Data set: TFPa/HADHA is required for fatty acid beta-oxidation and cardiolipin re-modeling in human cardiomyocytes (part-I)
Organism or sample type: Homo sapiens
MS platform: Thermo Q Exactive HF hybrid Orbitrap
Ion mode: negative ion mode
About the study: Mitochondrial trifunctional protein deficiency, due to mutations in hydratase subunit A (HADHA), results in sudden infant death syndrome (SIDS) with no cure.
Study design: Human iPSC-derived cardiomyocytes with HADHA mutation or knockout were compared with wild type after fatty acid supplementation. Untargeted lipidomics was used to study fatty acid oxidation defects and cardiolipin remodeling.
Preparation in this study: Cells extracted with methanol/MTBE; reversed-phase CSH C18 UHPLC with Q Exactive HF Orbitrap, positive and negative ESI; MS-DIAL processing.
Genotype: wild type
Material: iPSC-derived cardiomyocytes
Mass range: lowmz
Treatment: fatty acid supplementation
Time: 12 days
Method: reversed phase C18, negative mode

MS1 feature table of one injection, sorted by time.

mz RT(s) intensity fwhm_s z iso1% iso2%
146.9859 747 2.4e5 11 - - -
185.0813 747 2.2e5 26 - - -
123.0110 747 2.1e5 11 - - -
130.9911 747 2.1e5 5 - - -
297.2799 747 1.7e5 5 - - -
118.9230 747 1.6e5 6 - - -
453.2346 747 1.4e5 3 - - -
359.1713 747 1.4e5 8 - - -
325.3114 747 1.2e5 2 - - -
242.2206 747 1.2e5 5 - - -
231.1238 747 1.1e5 13 - - -
349.1868 747 1.1e5 6 - - -
212.9274 747 1.2e5 5 - - -
367.3585 747 1.1e5 4 - - -
335.0514 747 1.1e5 4 - - -
312.1723 748 1.7e5 3 - - -
208.3533 748 1.2e5 16 - - -
212.1000 748 1.1e5 2 - - -
215.8985 749 1.2e5 5 - - -
229.1444 749 1.0e5 6 - - -
333.1556 749 3.5e5 35 - - -
265.9471 749 3.3e5 30 - - -
243.1237 749 2.3e5 32 - - -
143.1067 749 1.6e5 8 - - -
372.9723 749 1.2e5 5 - - -
298.2469 749 1.2e5 2 - - -
303.2331 749 1.1e5 1 - - -
340.2363 749 1.1e5 6 - - -
257.1029 749 1.0e5 17 - - -
236.0962 749 1.0e5 6 - - -
311.1689 750 7.4e5 35 - - -
339.2001 750 4.6e5 34 - - -
241.2171 750 4.5e5 37 - - -
409.2913 750 3.1e5 13 - - -
259.1188 750 2.8e5 32 - - -
245.1030 750 2.3e5 17 - - -
217.0282 750 2.1e5 13 - - -
285.2710 750 1.9e5 7 - - -
297.2799 750 1.8e5 2 - - -
303.1450 750 1.8e5 5 - - -
373.1868 750 1.7e5 5 - - -
100.9283 750 1.6e5 3 - - -
277.1294 750 1.4e5 6 - - -
201.1128 750 1.3e5 11 - - -
433.2081 750 1.3e5 1 - - -
213.1856 750 1.3e5 8 - - -
199.0971 750 1.2e5 4 - - -
212.0156 750 4.9e5 3 - - -
113.0596 750 3.4e5 41 - - -
405.2132 750 1.9e5 8 - - -
283.2556 750 1.2e5 15 - - -
257.2394 750 1.2e5 2 - - -
181.0533 750 1.2e5 2 - - -
232.1704 750 1.0e5 3 - - -
150.0009 751 4.8e5 37 - - -
345.1557 751 1.6e5 5 - - -
173.0448 751 1.1e5 3 - - -
171.1382 751 6.7e5 35 - - -
299.2592 751 1.5e5 12 - - -
345.1708 751 1.2e5 7 - - -
212.1312 752 6.6e5 7 - - -
227.1285 752 1.1e5 10 - - -
345.2069 752 1.0e5 5 - - -
212.0488 752 1.1e5 4 - - -
273.0984 752 1.1e5 13 - - -
197.0480 752 3.3e5 34 - - -
115.0753 752 2.6e5 30 - - -
311.2957 752 2.5e5 24 - - -
326.1877 752 2.0e5 8 - - -
282.2521 752 1.9e5 5 - - -
387.2027 752 1.4e5 5 - - -
301.1295 752 1.2e5 5 - - -
417.2130 752 1.2e5 5 - - -
172.1416 752 1.2e5 8 - - -
261.1343 752 1.2e5 4 - - -
620.4657 752 1.1e5 5 - - -
135.8936 753 2.4e5 2 - - -
238.9320 753 1.5e5 6 - - -
115.0389 753 1.3e5 13 - - -
161.9126 753 4.6e5 12 - - -
159.0128 753 4.3e5 4 - - -
329.1757 753 2.6e5 2 - - -
201.9933 753 2.6e5 9 - - -
290.0287 753 2.5e5 9 - - -
241.9585 753 1.9e5 2 - - -
212.9261 753 1.3e5 3 - - -
375.1662 753 1.2e5 14 - - -
329.1614 753 1.2e5 16 - - -
201.9570 754 3.3e5 10 - - -
383.1745 754 1.6e5 3 - - -
301.2173 754 1.4e5 5 - - -
212.1285 754 5.3e5 4 - - -
158.9663 755 4.0e5 6 - - -
212.0555 755 1.7e5 3 - - -
244.0042 755 1.2e5 9 - - -
290.0363 755 2.3e5 6 - - -
146.9859 755 2.0e5 8 - - -
118.9257 755 1.9e5 3 - - -
375.2026 755 1.4e5 11 - - -
198.9413 755 1.4e5 6 - - -
